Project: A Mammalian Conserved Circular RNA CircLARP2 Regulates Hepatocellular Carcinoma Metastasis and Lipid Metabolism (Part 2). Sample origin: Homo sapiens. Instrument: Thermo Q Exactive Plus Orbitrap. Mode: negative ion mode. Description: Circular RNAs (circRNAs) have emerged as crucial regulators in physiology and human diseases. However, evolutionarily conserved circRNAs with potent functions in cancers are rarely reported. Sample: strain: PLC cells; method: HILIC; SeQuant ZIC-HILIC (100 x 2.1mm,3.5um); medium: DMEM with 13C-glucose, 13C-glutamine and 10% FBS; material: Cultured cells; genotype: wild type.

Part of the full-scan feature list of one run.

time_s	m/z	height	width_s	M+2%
344	501.268	6.6e5	2	-
344	557.356	4.8e5	6	16
344	532.866	4.7e5	9	42
344	600.854	3.9e5	9	40
344	510.882	3.1e5	4	38
344	136.891	2.8e5	4	-
344	578.870	2.7e5	4	-
344	668.841	2.5e5	9	-
344	530.270	2.2e5	3	-
344	320.871	1.7e5	9	-
344	150.889	1.7e5	3	-
344	118.900	1.7e5	3	-
344	174.956	1.1e6	23	-
344	306.919	8.6e5	10	29
344	262.911	4.2e5	10	-
344	386.862	4.1e5	9	-
344	466.873	2.9e5	10	-
344	388.858	2.3e5	10	-
344	378.918	2.2e5	10	-
344	260.916	9.2e5	15	-
344	238.931	7.6e5	11	-
344	194.924	7.4e5	15	-
344	330.899	6.6e5	14	-
344	258.916	4.5e5	11	-
344	442.894	3.7e5	10	-
344	310.931	2.0e5	10	-
344	297.243	7.6e5	3	-
344	326.903	6.3e5	15	-
344	136.894	2.8e5	15	-
345	132.923	2.3e5	28	-
345	464.314	1.1e6	2	-
345	660.311	8.1e5	2	-
345	539.386	6.0e5	2	-
345	537.379	5.5e5	2	-
345	514.307	5.1e5	2	39
345	535.372	4.5e5	2	-
345	728.298	4.5e5	2	-
345	610.282	4.1e5	2	-
345	541.393	3.7e5	2	-
345	595.333	3.3e5	2	-
345	796.286	3.2e5	2	-
345	533.366	2.8e5	2	-
345	173.926	2.4e5	19	-
345	595.371	2.1e5	3	-
345	583.403	1.9e5	2	-
345	864.273	1.8e5	3	-
345	534.369	1.8e5	3	-
345	678.269	1.7e5	3	-
345	596.266	1.7e5	3	-
345	581.397	1.6e5	2	-
347	538.869	3.3e5	10	-
347	565.129	2.1e5	5	-
347	266.919	5.0e5	14	-
347	285.877	3.0e5	14	-
347	466.294	2.9e5	3	-
347	299.919	1.9e5	17	-
348	102.957	5.0e5	11	-
348	184.916	2.7e5	15	-
348	346.862	2.4e5	10	-
348	368.280	6.7e5	3	-
348	342.872	3.3e5	14	-
348	223.841	2.9e5	14	-
348	317.951	2.5e5	11	-
348	414.849	2.5e5	11	-
348	313.909	2.3e5	14	-
348	392.865	2.1e5	10	-
348	324.877	1.9e5	10	-
348	295.184	1.9e5	11	-
348	182.900	1.8e5	14	-
348	394.890	8.0e5	11	-
348	188.903	3.0e5	11	-
348	410.860	2.0e5	10	-
348	199.931	1.9e5	16	-
348	180.899	2.2e5	14	-
348	170.944	2.1e5	10	-
348	792.860	1.7e5	4	-
349	199.851	5.6e5	4	-
349	299.259	3.9e5	2	-
349	201.859	3.9e5	13	-
349	482.837	3.0e5	10	-
349	393.104	2.7e5	7	-
349	461.159	2.2e5	9	-
349	606.856	2.0e5	6	-
349	119.907	1.8e5	7	-
349	312.909	9.2e5	14	-
349	334.906	8.6e5	10	-
349	402.894	6.4e5	10	-
349	393.172	6.2e5	10	-
349	429.154	5.0e5	7	-
349	470.881	4.0e5	10	-
349	270.862	3.9e5	15	-
349	362.170	3.4e5	8	-
349	497.141	3.4e5	6	-
349	477.310	3.3e5	2	-
349	362.938	3.2e5	10	-
349	274.885	2.9e5	10	-
349	215.921	2.4e5	14	-
349	462.878	2.3e5	10	-
349	447.112	2.3e5	6	-
349	430.925	2.3e5	14	-
349	351.138	1.9e5	6	-
349	498.913	1.8e5	10	-
350	312.254	3.5e5	3	-
350	327.180	2.4e5	9	-
351	468.310	1.8e5	2	-
351	618.339	3.1e5	4	-
351	643.256	2.4e5	3	-
351	455.347	1.0e6	2	-
351	326.188	9.4e5	19	-
351	640.246	8.5e5	3	-
351	443.307	8.3e5	3	-
351	444.310	7.7e5	3	-
351	295.175	7.1e5	11	-
351	539.218	6.1e5	3	-
351	553.361	5.7e5	3	21
351	873.575	4.7e5	2	-
351	521.328	4.7e5	3	-
351	344.280	4.7e5	2	-
351	494.242	4.4e5	3	34
351	708.233	4.0e5	3	-
351	356.129	3.8e5	3	-
351	337.160	2.9e5	2	-
351	575.309	2.6e5	7	-
351	339.167	2.5e5	2	-
351	876.585	2.4e5	2	-
351	335.153	2.4e5	2	-
351	551.259	2.3e5	2	-
351	776.221	2.2e5	2	-
351	585.302	2.1e5	3	-
351	490.330	1.9e5	2	-
351	562.229	1.9e5	3	-
351	573.302	1.7e5	4	-
351	653.290	1.7e5	2	-
351	514.304	2.0e5	2	-
352	517.314	6.7e5	2	-
352	575.268	4.6e5	3	-
352	515.307	4.3e5	3	-
352	590.217	4.2e5	3	-
352	443.199	4.1e5	2	31
352	549.252	2.3e5	2	-
352	658.204	1.9e5	3	-
352	519.320	5.6e5	3	-
352	513.301	2.1e5	2	-
352	587.308	1.9e5	3	-
352	536.385	9.5e5	3	-
352	557.356	6.8e5	3	-
352	545.415	6.3e5	3	-
352	528.358	5.5e5	3	-
352	572.298	4.3e5	7	-
352	283.243	3.5e5	2	-
352	567.390	3.5e5	2	-
352	565.383	2.5e5	3	-
352	611.396	2.2e5	3	-
353	665.337	2.1e5	3	-
353	598.353	1.8e5	2	-
353	463.208	8.1e5	3	-
353	554.346	8.0e5	3	21
353	535.381	7.9e5	3	-
353	427.158	7.8e5	2	-
353	594.339	7.2e5	3	10
353	534.378	4.4e5	3	-
353	456.161	3.7e5	2	-
353	531.195	3.6e5	3	-
353	533.375	3.3e5	3	-
353	475.163	3.0e5	2	-
353	662.327	2.5e5	3	-
353	569.396	2.4e5	3	-
353	599.183	1.9e5	3	-
353	605.376	1.9e5	3	-
353	609.389	4.0e5	3	-
353	532.371	2.5e5	3	-
353	566.387	2.4e5	2	-
353	481.380	2.4e5	3	-
353	559.363	2.3e5	3	28
353	564.380	1.9e5	3	-
353	677.376	1.9e5	2	-
353	558.360	1.7e5	3	-
353	477.367	1.7e5	2	-
353	607.383	3.8e5	3	-
353	563.376	1.8e5	3	-
354	597.349	6.8e5	3	-
354	466.330	5.3e5	3	-
354	469.340	4.4e5	3	-
354	339.215	4.1e5	2	-
354	466.873	2.2e5	5	-
355	148.061	7.5e5	20	-
355	470.881	3.6e5	4	-
355	532.866	3.5e5	4	-
355	362.938	2.5e5	5	-
355	294.950	1.8e5	5	-
355	327.180	1.8e5	9	-
355	392.865	1.7e5	4	-
355	520.910	9.6e5	4	-
355	464.878	6.0e5	4	-
355	326.903	6.0e5	6	-
355	270.862	3.6e5	6	-
355	240.929	2.5e5	4	-
355	242.943	2.4e5	8	-
355	318.875	2.2e5	3	-
355	182.900	1.7e5	4	-
